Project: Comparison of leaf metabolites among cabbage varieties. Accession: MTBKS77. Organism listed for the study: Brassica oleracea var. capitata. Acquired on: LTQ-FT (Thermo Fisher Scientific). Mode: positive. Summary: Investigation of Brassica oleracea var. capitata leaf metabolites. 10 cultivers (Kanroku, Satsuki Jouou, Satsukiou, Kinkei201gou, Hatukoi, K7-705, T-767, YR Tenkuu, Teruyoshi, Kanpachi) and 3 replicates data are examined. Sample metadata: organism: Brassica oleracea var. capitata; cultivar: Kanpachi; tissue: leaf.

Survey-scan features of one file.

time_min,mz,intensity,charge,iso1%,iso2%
40.57,266.227,6.2e3,-,-,-
40.62,599.409,3.2e4,1,41,-
40.65,381.035,3.2e4,-,-,-
40.65,376.022,1.2e4,-,-,-
40.65,609.237,9.7e3,-,-,-
40.65,618.376,6.7e3,-,-,-
40.67,541.281,4.0e4,-,-,-
40.70,1119.645,1.4e4,-,-,-
40.70,610.211,7.2e3,-,-,-
40.76,236.182,3.0e4,-,-,-
40.76,779.563,9.7e3,-,-,-
40.76,780.506,8.2e3,-,-,-
40.79,378.049,5.5e3,-,-,-
40.81,708.468,3.7e4,-,-,-
40.81,309.997,1.8e4,-,-,-
40.81,284.331,1.3e4,-,-,-
40.81,834.475,8.4e3,-,-,-
40.84,671.464,1.2e4,-,-,-
40.84,1104.705,1.2e4,-,-,-
40.87,376.287,1.2e4,-,-,-
40.87,343.266,1.0e4,-,-,-
40.90,779.503,2.0e4,-,-,-
40.90,383.367,1.9e4,-,-,-
40.90,493.117,1.2e4,-,-,-
40.90,833.500,9.7e3,-,-,-
40.93,382.029,3.0e4,-,-,-
40.93,1102.773,6.7e3,-,-,-
40.96,223.490,1.2e4,-,-,-
40.98,381.035,3.5e4,-,-,-
40.98,811.402,2.3e4,-,-,-
40.98,480.157,1.9e4,-,-,-
40.98,684.468,9.8e3,-,-,-
40.98,1218.774,9.3e3,-,-,-
40.98,469.348,8.6e3,-,-,-
40.98,340.348,7.0e3,-,-,-
41.01,253.086,2.4e4,-,-,-
41.01,308.000,2.3e4,-,-,-
41.01,608.267,9.5e3,-,-,-
41.01,1139.572,8.4e3,-,-,-
41.04,377.046,1.1e4,-,-,-
41.07,610.273,1.8e4,-,-,-
41.07,697.480,9.1e3,-,-,-
41.07,612.208,8.5e3,-,-,-
41.10,381.035,3.5e4,-,-,-
41.10,610.296,1.4e4,-,-,-
41.10,223.487,1.2e4,-,-,-
41.10,1118.764,1.1e4,-,-,-
41.10,810.954,8.0e3,-,-,-
41.13,382.029,2.9e4,-,-,-
41.13,378.018,1.1e4,-,-,-
41.13,633.376,1.0e4,-,-,-
41.13,541.616,9.1e3,-,-,-
41.16,308.000,2.5e4,-,-,-
41.16,449.266,1.8e4,-,-,-
41.16,833.470,1.2e4,-,-,-
41.18,778.499,4.1e4,-,-,-
41.18,669.449,7.6e3,-,-,-
41.21,495.114,1.6e4,-,-,-
41.21,389.111,1.4e4,-,-,-
41.21,345.282,1.4e4,-,-,-
41.21,609.237,1.1e4,-,-,-
41.21,810.454,1.1e4,-,-,-
41.24,780.545,3.0e4,-,-,-
41.24,1123.717,2.5e4,-,-,-
41.24,223.488,1.2e4,-,-,-
41.24,1124.755,9.0e3,-,-,-
41.27,551.351,3.0e4,-,-,-
41.27,253.086,2.1e4,-,-,-
41.27,224.185,1.1e4,-,-,-
41.30,338.345,2.2e4,-,-,-
41.30,327.271,1.6e4,-,-,-
41.30,378.018,8.9e3,-,-,-
41.30,708.436,7.3e3,-,-,-
41.33,671.465,1.4e4,-,-,-
41.33,726.390,8.0e3,-,-,-
41.36,383.367,1.7e4,-,-,-
41.36,779.526,1.7e4,-,-,-
41.36,778.558,1.6e4,1,51,-
41.36,780.511,1.2e4,-,-,-
41.36,1218.774,1.1e4,-,-,-
41.36,391.283,7.7e3,-,-,-
41.39,382.029,2.7e4,-,-,-
41.41,308.000,2.7e4,-,-,-
41.41,603.365,1.5e4,-,-,-
41.41,591.498,1.1e4,-,-,-
41.41,810.954,9.8e3,-,-,-
41.44,358.368,2.7e4,-,-,-
41.44,641.271,2.0e4,-,-,-
41.44,778.574,1.1e4,-,-,-
41.44,382.036,6.3e3,-,-,-
41.47,338.334,3.2e4,-,-,-
41.47,352.093,2.2e4,-,-,-
41.47,545.944,1.3e4,-,-,-
41.47,811.902,1.2e4,-,-,-
41.50,253.086,2.1e4,-,-,-
41.50,733.466,1.2e4,-,-,-
41.50,376.053,5.0e3,-,-,-
41.53,463.130,2.0e4,-,-,-
41.53,626.277,7.7e3,-,-,-
41.56,778.523,4.5e4,-,-,-
